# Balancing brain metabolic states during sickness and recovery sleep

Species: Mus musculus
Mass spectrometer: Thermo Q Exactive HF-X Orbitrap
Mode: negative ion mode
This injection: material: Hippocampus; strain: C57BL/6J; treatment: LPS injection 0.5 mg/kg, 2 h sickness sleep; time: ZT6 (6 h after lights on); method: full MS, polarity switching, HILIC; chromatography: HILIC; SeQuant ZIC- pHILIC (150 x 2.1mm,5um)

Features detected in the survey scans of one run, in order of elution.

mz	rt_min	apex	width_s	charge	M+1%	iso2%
166.994	16.95	1.2e6	33	-	-	-
219.175	16.97	3.2e6	21	-	-	-
174.973	16.97	2.9e5	23	-	-	-
174.938	16.99	8.6e5	12	-	-	-
87.045	17.00	2.9e6	18	-	-	-
112.051	17.04	1.4e6	3	-	-	-
174.952	17.06	9.8e5	32	-	-	-
84.009	17.08	1.4e6	8	-	-	-
176.961	17.10	1.6e6	42	-	-	-
212.912	17.12	2.3e6	11	-	-	-
101.061	17.14	4.0e6	35	-	-	-
219.175	17.14	3.2e6	26	-	-	-
94.990	17.14	2.3e6	5	-	-	-
73.029	17.14	2.2e6	17	-	-	-
214.936	17.14	1.1e6	53	-	-	-
238.892	17.14	9.4e5	100	-	-	-
143.108	17.15	3.0e6	10	-	-	-
129.092	17.15	2.3e6	9	-	-	-
724.833	17.17	3.9e5	118	-	-	-
93.034	17.23	3.8e6	47	-	-	-
196.938	17.23	3.3e6	10	-	-	-
174.952	17.23	9.9e5	15	-	-	-
174.953	17.23	9.0e5	15	-	-	-
94.993	17.23	3.4e5	7	-	-	-
101.061	17.25	4.0e6	18	-	-	-
548.866	17.25	2.0e6	145	-	-	-
212.912	17.25	1.9e6	17	-	-	-
93.001	17.25	7.3e5	46	-	-	-
171.139	17.27	1.4e6	12	-	-	-
352.925	17.27	8.6e5	144	-	-	-
174.964	17.27	4.0e5	8	-	-	-
256.871	17.27	3.2e5	149	-	-	-
115.076	17.29	4.5e6	16	-	-	-
138.019	17.29	3.9e6	29	-	-	-
121.029	17.29	3.9e6	35	-	-	-
214.937	17.29	1.0e6	5	-	-	-
272.924	17.29	7.4e5	147	-	-	-
87.045	17.30	3.2e6	18	-	-	-
143.108	17.30	3.0e6	8	-	-	-
94.990	17.30	2.5e6	14	-	-	-
129.092	17.30	2.4e6	17	-	-	-
112.052	17.30	1.8e6	17	-	-	-
89.024	17.30	9.9e5	30	-	-	-
91.022	17.32	4.5e6	9	-	-	-
96.970	17.32	2.0e6	8	-	-	-
196.938	17.36	2.9e6	7	-	-	-
112.051	17.38	1.7e6	6	-	-	-
134.047	17.38	1.1e6	12	-	-	-
96.969	17.42	1.8e6	6	-	-	-
84.009	17.42	1.5e6	20	-	-	-
174.937	17.42	8.0e5	5	-	-	-
94.980	17.47	4.5e6	6	-	-	-
112.051	17.47	1.8e6	10	-	-	-
73.029	17.49	2.1e6	6	-	-	-
332.910	17.49	3.9e5	142	-	-	-
527.888	17.49	3.2e5	120	-	-	-
196.938	17.51	2.9e6	8	-	-	-
234.936	17.51	9.9e5	70	-	-	-
94.993	17.51	3.3e5	5	-	-	-
78.959	17.53	3.3e6	7	-	-	-
219.175	17.53	3.1e6	8	-	-	-
174.961	17.53	1.2e6	127	-	-	-
350.933	17.53	3.0e5	142	-	-	-
143.108	17.55	3.0e6	9	-	-	-
96.969	17.55	1.9e6	16	-	-	-
212.912	17.55	1.3e6	39	-	-	-
134.047	17.55	1.2e6	16	-	-	-
275.882	17.55	7.0e5	148	-	-	-
116.928	17.55	5.8e5	14	-	-	-
129.092	17.57	2.2e6	15	-	-	-
351.924	17.57	8.7e5	144	-	-	-
87.045	17.59	3.1e6	15	-	-	-
73.029	17.59	2.3e6	8	-	-	-
115.076	17.61	4.4e6	15	-	-	-
84.009	17.61	1.5e6	16	-	-	-
214.936	17.61	1.1e6	18	-	-	-
174.952	17.62	8.5e5	19	-	-	-
219.175	17.66	3.2e6	5	-	-	-
101.061	17.68	4.0e6	17	-	-	-
93.034	17.68	3.8e6	6	-	-	-
196.938	17.68	2.5e6	7	-	-	-
94.991	17.68	2.3e6	5	-	-	-
73.029	17.68	2.2e6	7	-	-	-
101.061	17.77	3.7e6	6	-	-	-
143.108	17.79	3.0e6	12	-	-	-
174.959	17.79	2.3e6	6	-	-	-
96.970	17.79	1.8e6	5	-	-	-
112.051	17.79	1.7e6	19	1	6	-
166.994	17.79	1.4e6	15	-	-	-
174.975	17.79	9.7e5	38	-	-	-
174.962	17.79	8.3e5	12	-	-	-
174.940	17.79	3.9e5	5	-	-	-
157.123	17.83	4.0e6	15	-	-	-
93.034	17.83	3.9e6	29	-	-	-
196.938	17.83	2.4e6	10	-	-	-
171.139	17.83	1.4e6	26	-	-	-
91.022	17.85	4.6e6	18	-	-	-
115.076	17.85	4.5e6	23	-	-	-
128.035	17.85	4.4e6	17	-	-	-
101.061	17.85	4.2e6	10	-	-	-
